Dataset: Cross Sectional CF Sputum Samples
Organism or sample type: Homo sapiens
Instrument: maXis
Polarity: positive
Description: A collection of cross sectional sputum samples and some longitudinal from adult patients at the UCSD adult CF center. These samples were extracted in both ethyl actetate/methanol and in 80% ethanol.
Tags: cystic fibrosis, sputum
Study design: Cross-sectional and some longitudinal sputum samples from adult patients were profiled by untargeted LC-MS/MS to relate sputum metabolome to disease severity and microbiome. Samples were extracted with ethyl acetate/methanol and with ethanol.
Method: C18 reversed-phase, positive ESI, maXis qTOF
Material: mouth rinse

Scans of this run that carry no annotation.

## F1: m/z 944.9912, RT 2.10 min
tall | 150.9753, 153.0660, 169.0996, 175.0316, 215.0740, 267.1187, 291.1861, 537.9897, 544.7797, 682.7048, 688.9206, 816.8209, 846.1802, 848.0547, 865.9493, 927.8189, 944.9832
medium | 631.1526

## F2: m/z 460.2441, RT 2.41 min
tall | 127.0863, 128.0907, 155.0826, 226.1203, 451.7426
medium | 156.0845, 167.0354, 171.1272, 175.1185, 198.1309, 204.1073, 301.1376, 309.1170, 339.6998, 341.1963, 358.9173, 365.7151, 420.2147

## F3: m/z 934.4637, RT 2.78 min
tall | 934.4637
medium | 155.0831, 186.0825, 204.0904, 244.1297, 252.1268, 405.0842, 407.9700, 530.2392, 561.9689, 672.7478, 775.3470, 815.3442, 819.3508, 914.3889, 916.7106, 922.7695, 930.9882

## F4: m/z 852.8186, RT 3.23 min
tall | 138.0551, 186.0780, 198.1195, 204.0854, 244.1275, 328.8472, 345.1029, 480.7246, 561.2740, 596.2862, 657.2496, 671.3664, 676.3066, 789.3621, 803.8289, 807.9888, 809.0073, 852.8073

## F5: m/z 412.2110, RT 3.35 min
tall | 184.0731
medium | 50.9994, 104.1055, 110.0727, 124.9981, 133.0973, 134.0668, 136.0466, 182.0839, 185.0716, 229.1416, 232.1031, 240.1364, 278.9597, 285.1190, 289.1344, 297.2315, 360.2102

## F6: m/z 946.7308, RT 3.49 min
tall | 203.1020, 943.9955
medium | 84.0436, 128.0434, 204.1040, 366.1363, 402.1571, 488.2203, 526.2556, 617.8249, 658.2460, 739.3371, 758.9567, 770.2250, 788.3727, 802.7359, 912.4130, 944.9852

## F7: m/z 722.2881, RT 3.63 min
tall | 372.0978, 373.1013
medium | 127.0876, 133.0634, 136.0774, 248.0896, 374.1021, 411.1585
short | 105.0672, 120.0780, 160.0410, 198.1254, 200.0861, 249.0966, 250.1501, 394.2041, 410.2019, 418.7248

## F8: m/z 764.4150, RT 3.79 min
tall | 764.4149
medium | 136.0744, 173.0889, 174.0940, 204.0845, 211.1737, 266.1093, 297.0978, 399.1409, 497.6917, 550.3168, 551.3322, 631.3730, 635.9612, 649.3909, 650.3844, 659.3734, 742.4102

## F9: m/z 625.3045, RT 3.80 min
tall | 622.0259, 623.0281
medium | 86.0970, 127.0847, 136.0744, 155.0770, 195.0732, 267.1415, 272.1554, 283.1420, 449.7209, 454.2599, 490.2163, 522.2772, 531.3111, 533.0950, 620.8572, 622.8063

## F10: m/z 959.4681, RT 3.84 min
tall | 286.1763, 287.1779
medium | 183.1570, 212.1482, 252.1332, 274.0919, 283.0616, 283.1587, 288.1816, 345.1770, 385.2437, 601.3729, 686.1528, 686.4194, 745.8208, 831.4012, 937.2097, 939.7614

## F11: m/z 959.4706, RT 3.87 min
tall | 286.1741
medium | 65.0322, 155.0794, 186.0781, 204.0845, 244.1173, 248.0903, 288.1866, 358.1568, 397.2170, 601.3384, 617.8345, 659.7511, 686.4132, 713.9167, 798.2979, 799.3260, 819.8234

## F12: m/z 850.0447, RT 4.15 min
tall | 808.0046
medium | 110.0705, 176.1221, 217.0960, 244.1731, 259.1284, 322.1373, 327.7200, 396.3101, 449.1138, 480.8468, 552.2051, 579.3680, 617.7997, 675.4419, 750.8562, 808.0577, 809.0048
